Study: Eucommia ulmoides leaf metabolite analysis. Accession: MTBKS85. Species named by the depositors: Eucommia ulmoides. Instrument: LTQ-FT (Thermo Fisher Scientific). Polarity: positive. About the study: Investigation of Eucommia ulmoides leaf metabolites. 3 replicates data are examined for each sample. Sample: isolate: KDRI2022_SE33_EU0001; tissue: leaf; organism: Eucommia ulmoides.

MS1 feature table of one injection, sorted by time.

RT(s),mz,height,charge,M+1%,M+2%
1839,417.173,3.0e4,-,-,-
1839,627.244,3.0e4,1,30,-
1839,409.147,2.2e4,-,-,-
1839,387.165,1.9e4,-,-,-
1839,404.192,1.7e4,1,23,-
1841,697.162,6.8e4,1,36,-
1841,811.231,6.7e4,1,35,-
1841,829.224,4.6e4,1,35,-
1841,571.145,3.8e4,-,-,-
1841,846.251,3.8e4,1,42,13
1841,846.219,2.9e4,1,41,-
1841,649.177,2.5e4,-,-,-
1841,851.206,2.4e4,1,36,-
1841,851.175,2.1e4,1,32,-
1841,811.214,1.7e4,-,-,-
1841,811.188,1.3e4,-,-,-
1846,261.097,7.6e4,-,-,-
1846,503.249,4.8e4,-,-,-
1846,607.167,3.4e4,-,-,-
1846,492.244,2.4e4,-,-,-
1846,786.247,2.1e4,-,-,-
1846,525.231,1.7e4,-,-,-
1846,694.693,1.4e4,-,-,-
1848,811.342,2.1e4,-,-,-
1848,791.203,1.7e4,-,-,-
1848,236.184,1.6e4,-,-,-
1851,497.200,2.0e4,-,-,-
1851,996.408,1.4e4,-,-,-
1855,521.675,7.7e4,-,-,-
1855,1290.408,3.4e4,1,94,-
1855,342.134,3.4e4,-,-,-
1855,521.704,3.2e4,-,-,-
1855,347.787,2.9e4,-,-,-
1855,261.601,2.7e4,-,-,-
1855,541.151,2.1e4,2,62,-
1855,1018.390,1.9e4,-,-,-
1855,522.225,1.4e4,-,-,-
1855,1081.336,1.3e4,-,-,-
1857,1065.295,5.6e4,1,56,-
1857,1062.364,5.4e4,2,102,-
1857,1060.340,4.2e4,1,46,44
1857,1130.473,4.1e4,1,94,-
1857,1060.388,4.0e4,1,52,-
1857,261.103,3.5e4,-,-,-
1857,1124.683,3.3e4,1,39,-
1857,801.752,3.0e4,2,75,-
1857,261.595,2.9e4,-,-,-
1857,360.142,2.8e4,-,-,-
1857,360.135,2.5e4,-,-,-
1857,347.804,2.4e4,-,-,-
1857,532.685,2.3e4,2,61,-
1857,801.725,2.0e4,2,118,-
1857,539.204,1.8e4,-,-,-
1857,541.164,1.7e4,2,64,-
1857,1062.284,1.5e4,-,-,-
1857,532.665,1.3e4,-,-,-
1859,309.998,5.7e4,-,-,-
1859,321.602,5.3e4,-,-,-
1859,378.025,4.3e4,-,-,-
1859,261.092,3.1e4,-,-,-
1859,1065.413,2.7e4,-,-,-
1859,606.150,2.6e4,-,-,-
1859,522.159,1.9e4,-,-,-
1861,1050.453,5.6e4,-,-,-
1861,533.202,4.6e4,1,29,-
1861,573.195,4.5e4,-,-,-
1861,376.035,3.2e4,-,-,-
1861,1028.443,2.1e4,-,-,-
1864,1030.580,5.9e4,1,52,-
1864,507.274,5.2e4,1,29,26
1864,533.712,5.1e4,-,-,-
1864,705.230,3.9e4,1,37,-
1864,507.288,3.7e4,-,-,-
1864,529.255,3.2e4,1,39,-
1864,568.239,3.0e4,-,-,-
1864,529.271,2.6e4,-,-,-
1864,307.998,1.7e4,-,-,-
1864,262.154,1.4e4,-,-,-
1864,253.640,1.4e4,-,-,-
1866,524.288,5.9e4,1,24,-
1866,524.300,4.1e4,1,44,-
1866,489.270,2.8e4,-,-,-
1866,683.135,2.7e4,1,33,-
1866,524.316,2.3e4,-,-,-
1866,485.145,1.5e4,-,-,-
1866,253.641,1.4e4,-,-,-
1866,591.233,1.3e4,-,-,-
1869,705.128,4.0e4,-,-,-
1869,683.115,3.5e4,-,-,-
1869,647.232,3.2e4,-,-,-
1869,642.276,2.0e4,-,-,-
1869,445.186,1.4e4,-,-,-
1871,309.999,3.0e4,-,-,-
1871,654.240,1.7e4,-,-,-
1876,391.194,4.5e4,-,-,-
1876,1213.346,3.9e4,1,58,-
1876,271.188,2.7e4,-,-,-
1876,1029.246,2.5e4,1,64,-
1876,810.875,2.2e4,2,50,-
1876,751.210,2.1e4,-,-,-
